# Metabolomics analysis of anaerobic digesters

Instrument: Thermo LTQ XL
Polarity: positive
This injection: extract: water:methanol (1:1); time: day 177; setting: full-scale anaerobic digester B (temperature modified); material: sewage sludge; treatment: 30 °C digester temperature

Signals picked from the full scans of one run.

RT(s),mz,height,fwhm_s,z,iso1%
843,131.118,1.5e4,4,-,-
843,165.050,1.3e4,9,-,-
843,155.154,1.1e4,12,-,-
844,164.079,1.4e4,13,-,-
844,218.942,8.2e3,4,-,-
845,287.116,1.1e5,13,-,-
845,146.093,3.2e4,12,-,-
845,158.985,1.9e4,15,-,-
845,261.047,1.1e4,12,-,-
845,191.022,9.8e3,12,-,-
846,98.975,3.1e4,17,-,-
846,164.121,1.4e4,8,-,-
846,192.052,1.1e4,16,-,-
847,118.086,2.8e4,20,-,-
847,326.065,1.5e4,8,-,-
847,370.295,1.4e4,8,-,-
847,261.131,1.2e4,10,-,-
847,200.031,1.2e4,12,-,-
847,164.095,1.1e4,6,-,-
847,199.982,8.9e3,6,-,-
847,200.945,8.2e3,8,-,-
849,286.107,1.6e4,18,-,-
849,197.955,1.2e4,49,-,-
849,274.273,1.1e4,5,-,-
850,325.072,2.5e4,4,-,-
851,200.026,5.5e4,6,-,-
851,200.018,3.5e4,21,-,-
851,286.118,3.2e4,8,-,-
851,435.251,1.3e4,7,-,-
851,166.116,8.8e3,19,-,-
852,218.033,4.0e5,32,-,-
852,101.071,5.0e4,16,-,-
852,81.987,4.5e4,12,-,-
852,305.087,1.2e4,12,-,-
852,223.009,7.9e3,7,-,-
853,200.019,4.6e4,11,-,-
853,286.108,2.2e4,4,-,-
853,200.014,1.4e4,8,-,-
853,82.026,1.4e4,40,-,-
853,124.086,1.1e4,10,-,-
853,82.970,8.1e3,33,-,-
853,122.964,7.9e3,23,-,-
853,325.072,3.5e4,12,-,-
853,105.042,2.7e4,26,-,-
853,256.947,1.4e4,34,-,-
853,146.980,1.4e4,20,-,-
853,117.113,1.1e4,10,-,-
853,167.110,1.1e4,20,-,-
853,197.960,9.9e3,14,-,-
854,118.086,3.0e4,4,-,-
854,164.098,1.6e4,17,-,-
854,261.047,1.4e4,7,-,-
854,309.097,1.2e4,25,-,-
854,243.287,1.1e4,17,-,-
854,217.104,8.3e3,14,-,-
855,104.992,4.4e4,24,-,-
856,104.107,2.1e4,39,-,-
856,391.284,1.2e4,26,-,-
856,199.180,9.2e3,11,-,-
856,611.354,8.5e3,13,-,-
857,165.109,2.9e5,24,-,-
857,287.116,1.0e5,11,-,-
857,198.185,3.1e4,79,-,-
857,114.091,1.9e4,28,-,-
857,436.944,1.1e4,14,-,-
857,201.020,9.6e3,7,-,-
857,221.022,8.2e3,5,-,-
857,267.171,7.8e3,6,-,-
858,118.086,2.0e4,4,-,-
858,146.099,1.3e4,56,-,-
858,213.934,1.3e4,39,-,-
858,60.057,1.3e4,20,-,-
858,208.557,9.5e3,5,-,-
859,165.050,8.4e4,4,-,-
859,146.093,2.7e4,12,-,-
859,256.953,8.6e3,6,-,-
860,98.975,3.6e4,9,-,-
860,164.140,1.5e4,22,-,-
860,157.999,8.4e3,8,-,-
861,185.058,1.5e4,12,-,-
861,184.045,2.6e5,17,1,4
861,175.118,3.5e4,19,-,-
861,286.120,3.1e4,9,-,-
861,81.520,1.7e4,6,-,-
861,167.048,1.3e4,18,-,-
861,163.132,1.2e4,7,-,-
861,166.051,1.2e4,14,-,-
861,139.989,9.9e3,46,-,-
862,287.116,1.1e5,4,-,-
862,282.013,5.4e4,19,-,-
862,301.008,3.8e4,22,-,-
862,142.034,2.5e4,17,-,-
862,420.279,1.2e4,10,-,-
862,302.305,1.0e4,12,-,-
862,194.626,9.2e3,57,-,-
862,206.027,8.1e3,8,-,-
863,202.055,4.7e4,20,-,-
863,268.097,2.6e4,17,-,-
863,98.975,2.5e4,5,-,-
863,180.974,1.1e4,13,-,-
